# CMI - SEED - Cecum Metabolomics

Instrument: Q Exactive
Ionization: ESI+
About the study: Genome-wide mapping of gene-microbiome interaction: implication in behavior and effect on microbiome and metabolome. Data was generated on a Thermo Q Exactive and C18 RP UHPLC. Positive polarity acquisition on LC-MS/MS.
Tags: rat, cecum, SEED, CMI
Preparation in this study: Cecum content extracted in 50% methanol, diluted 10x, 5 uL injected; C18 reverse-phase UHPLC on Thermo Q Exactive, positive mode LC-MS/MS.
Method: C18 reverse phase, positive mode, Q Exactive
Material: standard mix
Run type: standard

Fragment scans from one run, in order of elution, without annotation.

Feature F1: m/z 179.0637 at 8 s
84.938 <3> 88.021 <5> 96.938 <3> 119.049 <12> 129.062 <3>
137.964 <3> 140.951 <4> 142.967 <4> 155.975 <27> 156.139 <3>
164.041 <3> 179.064 <100>

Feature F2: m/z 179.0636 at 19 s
56.965 <29> 97.991 <9> 116.965 <8> 116.972 <59> 130.982 <7>
131.049 <6> 139.987 <22> 140.068 <24> 140.952 <10> 157.017 <6>
159.013 <100>

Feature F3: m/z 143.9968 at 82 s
56.965 <1> 71.952 <2> 84.960 <100> 97.008 <3> 102.013 <1>
102.970 <18> 120.024 <15> 120.981 <6> 122.019 <7>

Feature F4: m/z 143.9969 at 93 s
84.960 <100> 97.008 <4> 102.970 <16> 120.024 <14> 120.981 <6>
122.020 <7>

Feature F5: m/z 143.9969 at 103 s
56.965 <1> 60.958 <1> 84.960 <100> 97.008 <4> 102.970 <19>
120.024 <16> 120.981 <5> 122.019 <7>

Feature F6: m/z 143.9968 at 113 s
56.965 <2> 84.960 <100> 97.008 <5> 102.013 <1> 102.970 <18>
120.024 <18> 120.981 <6> 122.019 <7>

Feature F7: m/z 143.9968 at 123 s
56.965 <1> 60.958 <2> 71.952 <1> 78.997 <1> 84.960 <100>
97.008 <6> 102.970 <18> 120.024 <22> 120.981 <4> 121.966 <2>
122.019 <10>

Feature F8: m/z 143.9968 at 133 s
56.965 <1> 60.958 <3> 78.997 <1> 84.960 <100> 97.008 <6>
102.013 <1> 102.970 <16> 120.024 <20> 120.981 <4> 122.019 <8>
125.986 <1> 143.996 <1>

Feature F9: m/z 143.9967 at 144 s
56.965 <1> 60.958 <3> 78.998 <2> 84.960 <100> 97.008 <6>
101.071 <1> 102.970 <16> 120.023 <23> 120.981 <4> 121.028 <1>
121.966 <3> 122.019 <11>

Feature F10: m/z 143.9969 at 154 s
60.958 <4> 78.997 <1> 79.018 <1> 84.960 <100> 97.008 <8>
101.072 <1> 102.970 <16> 120.024 <28> 120.981 <5> 121.967 <4>
122.019 <13> 143.997 <1>

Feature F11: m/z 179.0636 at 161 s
53.000 <1> 56.965 <100> 58.066 <4> 65.004 <1> 74.976 <1>
91.054 <2> 97.991 <48> 109.949 <1> 116.002 <35> 119.049 <11>
134.013 <12> 155.975 <3> 164.040 <2> 179.063 <43>

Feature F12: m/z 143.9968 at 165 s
56.965 <2> 60.958 <5> 79.018 <1> 84.960 <100> 97.008 <8>
102.013 <2> 102.970 <18> 120.024 <28> 120.981 <6> 121.966 <6>
122.019 <13>

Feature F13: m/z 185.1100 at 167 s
60.954 <3> 84.960 <100> 102.971 <20> 125.986 <5> 143.997 <17>
162.008 <8>

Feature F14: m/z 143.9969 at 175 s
56.965 <2> 60.958 <6> 70.013 <1> 71.952 <1> 78.997 <1>
79.018 <5> 84.960 <100> 88.023 <1> 97.008 <9> 102.013 <4>
102.970 <18> 120.024 <30> 120.981 <5> 121.028 <1> 121.966 <8>
122.019 <18> 125.987 <2>

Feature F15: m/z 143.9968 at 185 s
56.965 <2> 60.958 <7> 70.013 <1> 71.952 <1> 78.997 <1>
79.018 <8> 84.960 <100> 88.023 <4> 97.007 <9> 102.013 <2>
102.970 <17> 120.024 <30> 120.981 <6> 121.966 <5> 122.019 <13>
125.986 <1> 143.997 <1>

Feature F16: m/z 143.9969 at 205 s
51.968 <1> 56.965 <2> 60.958 <7> 60.987 <1> 71.952 <1>
77.108 <1> 78.997 <2> 79.018 <4> 84.960 <100> 88.024 <2>
97.008 <8> 100.044 <1> 102.013 <2> 102.970 <19> 103.956 <1>
120.024 <30> 120.981 <5> 121.966 <10> 122.019 <19>

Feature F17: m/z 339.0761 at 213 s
70.062 <5> 74.935 <5> 88.947 <6> 117.969 <7> 154.061 <14>
155.070 <29> 156.077 <33> 163.868 <6> 224.764 <6> 273.100 <8>
332.995 <6> 339.076 <100>

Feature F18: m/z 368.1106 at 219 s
116.073 <5> 186.911 <5> 350.100 <47> 368.111 <100>

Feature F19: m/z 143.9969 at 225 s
56.965 <5> 60.958 <4> 71.952 <2> 78.997 <1> 79.018 <14>
84.960 <100> 88.023 <6> 97.008 <6> 102.013 <2> 102.970 <15>
103.956 <1> 116.002 <1> 117.069 <1> 120.024 <24> 120.981 <4>
121.966 <10> 122.019 <16> 140.125 <1> 140.156 <1>

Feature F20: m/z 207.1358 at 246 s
63.939 <1> 84.960 <100> 102.970 <16> 120.981 <2> 125.986 <20>
143.997 <30> 149.060 <7> 207.136 <2>

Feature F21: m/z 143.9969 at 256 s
56.965 <2> 60.958 <16> 62.930 <7> 70.013 <4> 79.018 <38>
84.960 <100> 85.050 <2> 88.023 <13> 91.933 <2> 97.008 <8>
102.970 <13> 103.956 <2> 120.024 <30> 120.981 <3> 121.966 <24>
122.019 <29>

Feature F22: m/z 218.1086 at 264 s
203.085 <27> 218.109 <100>

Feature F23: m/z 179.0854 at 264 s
56.965 <95> 58.065 <2> 72.937 <2> 74.976 <1> 91.054 <2>
97.991 <43> 105.070 <1> 113.964 <2> 116.002 <31> 119.049 <8>
133.065 <2> 134.013 <10> 155.975 <2> 156.970 <2> 179.085 <100>

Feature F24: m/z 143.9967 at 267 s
56.965 <3> 59.915 <2> 60.958 <14> 62.929 <4> 70.013 <3>
79.018 <30> 84.960 <100> 88.023 <15> 94.900 <2> 97.008 <11>
102.013 <2> 102.970 <18> 103.956 <3> 120.024 <23> 120.981 <3>
121.966 <39> 122.019 <29>

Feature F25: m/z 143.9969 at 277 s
56.965 <7> 60.958 <23> 62.929 <11> 70.013 <12> 79.018 <55>
84.960 <100> 88.023 <30> 97.008 <13> 99.936 <2> 102.970 <13>
103.955 <5> 109.900 <2> 120.024 <23> 120.981 <3> 121.966 <66>
122.019 <34>

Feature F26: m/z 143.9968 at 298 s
56.965 <6> 60.958 <11> 62.929 <16> 70.013 <9> 79.018 <42>
84.960 <70> 85.028 <2> 88.023 <24> 96.108 <1> 97.008 <8>
101.984 <1> 102.970 <13> 103.956 <11> 120.024 <12> 120.965 <4>
120.981 <2> 121.966 <100> 122.019 <21> 125.986 <2>

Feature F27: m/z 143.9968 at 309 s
56.965 <3> 60.958 <13> 62.929 <18> 70.013 <2> 79.018 <18>
84.960 <54> 88.023 <13> 97.008 <3> 102.970 <10> 103.054 <2>
103.956 <12> 120.023 <13> 120.965 <3> 120.981 <2> 121.966 <100>
122.019 <22>

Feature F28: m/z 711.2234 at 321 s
78.874 <3> 136.051 <3> 147.858 <4> 176.164 <3> 258.081 <4>
276.088 <5> 316.086 <16> 334.097 <6> 370.060 <6> 398.091 <100>
399.094 <14> 416.102 <28>

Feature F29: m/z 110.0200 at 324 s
55.055 <1> 67.055 <5> 68.050 <1> 69.045 <6> 70.065 <1>
72.937 <4> 77.999 <12> 81.070 <1> 83.060 <2> 86.006 <2>
87.004 <100> 90.948 <2> 93.045 <4> 96.009 <11>

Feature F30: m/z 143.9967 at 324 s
51.033 <1> 56.965 <7> 60.958 <11> 62.929 <19> 70.013 <14>
79.018 <70> 84.960 <53> 88.023 <27> 97.008 <6> 101.071 <3>
102.970 <9> 103.956 <11> 120.024 <8> 120.965 <7> 121.966 <100>
122.019 <18>

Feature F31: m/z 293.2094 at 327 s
55.255 <4> 55.274 <4> 58.832 <4> 64.712 <5> 69.658 <5>
122.314 <5> 293.208 <100>

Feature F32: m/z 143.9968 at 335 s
56.965 <4> 60.958 <8> 61.056 <1> 62.929 <17> 70.013 <14>
79.018 <68> 84.960 <46> 88.023 <29> 102.970 <7> 103.956 <11>
120.024 <4> 120.965 <7> 121.966 <100> 122.019 <12>

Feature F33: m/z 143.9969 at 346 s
56.965 <11> 60.958 <9> 62.929 <16> 70.013 <16> 79.018 <100>
84.960 <36> 88.023 <52> 97.008 <2> 97.028 <1> 102.091 <2>
102.970 <5> 103.956 <8> 120.024 <4> 120.965 <5> 120.980 <2>
121.966 <76> 122.019 <12>

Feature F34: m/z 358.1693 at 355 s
61.948 <5> 63.910 <5> 173.191 <6> 284.244 <7> 317.141 <8>
335.153 <100> 336.157 <10> 353.164 <27>

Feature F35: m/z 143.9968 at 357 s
56.965 <11> 60.958 <12> 62.929 <17> 70.013 <19> 79.018 <64>
84.960 <34> 88.023 <31> 97.007 <3> 102.970 <3> 103.956 <12>
110.922 <1> 120.024 <7> 120.965 <3> 121.966 <100> 122.019 <15>

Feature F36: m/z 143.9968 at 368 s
56.965 <16> 60.958 <12> 61.008 <3> 62.929 <18> 70.013 <21>
79.018 <100> 84.960 <31> 88.023 <53> 92.923 <1> 97.028 <2>
102.970 <7> 103.956 <12> 116.925 <1> 120.023 <5> 120.965 <3>
121.966 <100> 122.019 <15>

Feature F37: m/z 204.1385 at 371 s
56.965 <4> 72.938 <6> 78.887 <3> 89.063 <2> 113.964 <56>
131.975 <22> 154.990 <3> 177.957 <2> 204.138 <100>

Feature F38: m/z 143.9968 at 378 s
56.965 <9> 60.958 <12> 62.929 <18> 64.076 <2> 70.013 <17>
79.018 <78> 84.960 <37> 88.023 <24> 102.970 <6> 103.956 <9>
120.024 <4> 120.965 <8> 121.966 <100> 122.019 <15>

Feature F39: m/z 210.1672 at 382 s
93.070 <8> 105.073 <13> 128.951 <100> 146.961 <63> 169.977 <9>

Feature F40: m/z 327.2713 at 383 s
77.005 <9> 83.085 <4> 95.016 <100> 140.878 <5> 157.045 <4>
198.212 <5> 233.038 <4> 327.272 <17>
